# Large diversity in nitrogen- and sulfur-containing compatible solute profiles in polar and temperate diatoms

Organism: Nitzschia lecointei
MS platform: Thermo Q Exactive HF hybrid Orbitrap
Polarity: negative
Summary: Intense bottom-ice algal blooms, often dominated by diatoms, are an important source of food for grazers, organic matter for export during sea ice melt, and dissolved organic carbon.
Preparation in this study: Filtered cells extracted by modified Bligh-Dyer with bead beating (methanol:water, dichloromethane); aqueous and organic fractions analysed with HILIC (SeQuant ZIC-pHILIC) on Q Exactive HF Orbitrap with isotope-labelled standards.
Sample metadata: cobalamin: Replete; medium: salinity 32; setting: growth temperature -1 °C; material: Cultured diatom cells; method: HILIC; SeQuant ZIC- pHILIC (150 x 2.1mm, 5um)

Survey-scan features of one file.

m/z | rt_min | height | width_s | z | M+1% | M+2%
127.050 | 19.66 | 1.9e5 | 5 | - | - | -
98.035 | 19.66 | 1.9e5 | 10 | - | - | -
84.008 | 19.66 | 1.7e5 | 20 | - | - | -
193.073 | 19.66 | 1.6e5 | 7 | - | - | -
108.056 | 19.66 | 1.6e5 | 16 | - | - | -
185.083 | 19.66 | 1.6e5 | 21 | - | - | -
201.078 | 19.66 | 1.6e5 | 24 | - | - | -
227.491 | 19.66 | 1.4e5 | 7 | - | - | -
100.039 | 19.66 | 1.4e5 | 26 | - | - | -
100.003 | 19.66 | 1.4e5 | 15 | - | - | -
184.062 | 19.66 | 1.3e5 | 5 | - | - | -
115.003 | 19.66 | 9.8e4 | 8 | - | - | -
115.050 | 19.66 | 7.8e4 | 6 | - | - | -
191.094 | 19.67 | 1.7e5 | 8 | - | - | -
210.078 | 19.67 | 1.4e5 | 9 | - | - | -
158.035 | 19.67 | 9.8e4 | 8 | - | - | -
60.869 | 19.69 | 6.4e5 | 10 | - | - | -
256.947 | 19.69 | 1.2e5 | 7 | - | - | -
228.089 | 19.69 | 1.1e5 | 9 | - | - | -
99.008 | 19.69 | 9.2e4 | 6 | - | - | -
283.265 | 19.71 | 1.7e5 | 75 | - | - | -
165.019 | 19.72 | 1.5e5 | 36 | - | - | -
141.001 | 19.72 | 1.5e5 | 46 | - | - | -
72.008 | 19.74 | 1.2e5 | 8 | - | - | -
222.930 | 19.75 | 1.3e5 | 16 | - | - | -
216.089 | 19.77 | 2.2e5 | 12 | - | - | -
112.998 | 19.77 | 1.2e5 | 27 | - | - | -
89.023 | 19.77 | 9.6e4 | 14 | - | - | -
60.978 | 19.78 | 2.6e5 | 15 | - | - | -
60.869 | 19.80 | 5.3e5 | 6 | - | - | -
140.046 | 19.80 | 2.1e5 | 13 | - | - | -
179.057 | 19.80 | 1.9e5 | 14 | - | - | -
178.062 | 19.80 | 1.8e5 | 7 | - | - | -
136.939 | 19.80 | 1.6e5 | 109 | - | - | -
115.075 | 19.80 | 1.5e5 | 49 | - | - | -
193.073 | 19.80 | 1.2e5 | 10 | - | - | -
98.955 | 19.80 | 1.0e5 | 7 | - | - | -
176.932 | 19.83 | 1.2e5 | 8 | - | - | -
84.019 | 19.85 | 1.2e5 | 16 | - | - | -
61.010 | 19.86 | 1.8e5 | 25 | - | - | -
72.992 | 19.86 | 1.7e5 | 26 | - | - | -
256.947 | 19.86 | 1.2e5 | 9 | - | - | -
214.933 | 19.86 | 9.1e4 | 14 | - | - | -
191.093 | 19.86 | 9.1e4 | 10 | - | - | -
61.005 | 19.88 | 2.8e5 | 14 | - | - | -
227.491 | 19.91 | 2.1e5 | 24 | - | - | -
214.081 | 19.91 | 2.0e5 | 19 | - | - | -
61.006 | 19.91 | 1.3e5 | 7 | - | - | -
206.163 | 19.94 | 9.1e4 | 9 | - | - | -
99.008 | 19.96 | 1.0e5 | 10 | - | - | -
156.942 | 19.99 | 2.6e5 | 56 | - | - | -
115.039 | 19.99 | 1.3e5 | 8 | - | - | -
91.021 | 19.99 | 1.1e5 | 15 | - | - | -
108.019 | 20.00 | 6.6e5 | 4 | - | - | -
65.997 | 20.00 | 6.1e5 | 4 | - | - | -
150.066 | 20.00 | 6.0e5 | 4 | - | - | -
175.062 | 20.00 | 5.6e5 | 7 | - | - | -
159.067 | 20.00 | 5.4e5 | 6 | - | - | -
125.035 | 20.00 | 4.9e5 | 4 | - | - | -
107.043 | 20.00 | 4.7e5 | 32 | - | - | -
152.046 | 20.00 | 4.0e5 | 9 | - | - | -
93.008 | 20.00 | 3.9e5 | 4 | - | - | -
189.078 | 20.00 | 3.8e5 | 17 | - | - | -
166.061 | 20.00 | 3.1e5 | 5 | - | - | -
161.046 | 20.00 | 3.0e5 | 5 | - | - | -
110.024 | 20.00 | 2.2e5 | 11 | - | - | -
150.030 | 20.00 | 2.0e5 | 16 | - | - | -
96.056 | 20.00 | 2.0e5 | 26 | - | - | -
173.083 | 20.00 | 2.0e5 | 28 | - | - | -
134.071 | 20.00 | 2.0e5 | 15 | - | - | -
135.055 | 20.00 | 1.7e5 | 29 | - | - | -
112.039 | 20.00 | 1.7e5 | 10 | - | - | -
108.056 | 20.00 | 1.7e5 | 6 | - | - | -
137.046 | 20.00 | 1.7e5 | 7 | - | - | -
184.062 | 20.00 | 1.5e5 | 13 | - | - | -
161.082 | 20.00 | 1.2e5 | 7 | - | - | -
118.040 | 20.02 | 6.9e5 | 5 | - | - | -
157.051 | 20.02 | 5.9e5 | 5 | - | - | -
90.009 | 20.02 | 4.9e5 | 5 | - | - | -
133.040 | 20.02 | 3.3e5 | 6 | - | - | -
89.013 | 20.02 | 2.5e5 | 10 | - | - | -
201.078 | 20.02 | 1.9e5 | 10 | - | - | -
210.078 | 20.02 | 1.5e5 | 9 | - | - | -
119.060 | 20.02 | 1.5e5 | 21 | - | - | -
203.093 | 20.02 | 1.2e5 | 7 | - | - | -
176.932 | 20.02 | 1.1e5 | 4 | - | - | -
148.952 | 20.04 | 1.1e5 | 7 | - | - | -
256.947 | 20.04 | 9.9e4 | 7 | - | - | -
265.910 | 20.05 | 1.1e5 | 5 | - | - | -
118.941 | 20.07 | 1.5e5 | 6 | - | - | -
272.925 | 20.08 | 2.2e5 | 8 | - | - | -
227.487 | 20.12 | 1.6e5 | 11 | - | - | -
113.023 | 20.12 | 1.0e5 | 16 | - | - | -
180.958 | 20.13 | 2.6e5 | 140 | - | - | -
141.001 | 20.13 | 1.3e5 | 7 | - | - | -
146.024 | 20.13 | 1.1e5 | 10 | - | - | -
73.028 | 20.15 | 1.3e5 | 8 | - | - | -
60.869 | 20.16 | 6.6e5 | 12 | - | - | -
60.957 | 20.16 | 2.3e5 | 12 | - | - | -
280.906 | 20.16 | 1.4e5 | 59 | - | - | -
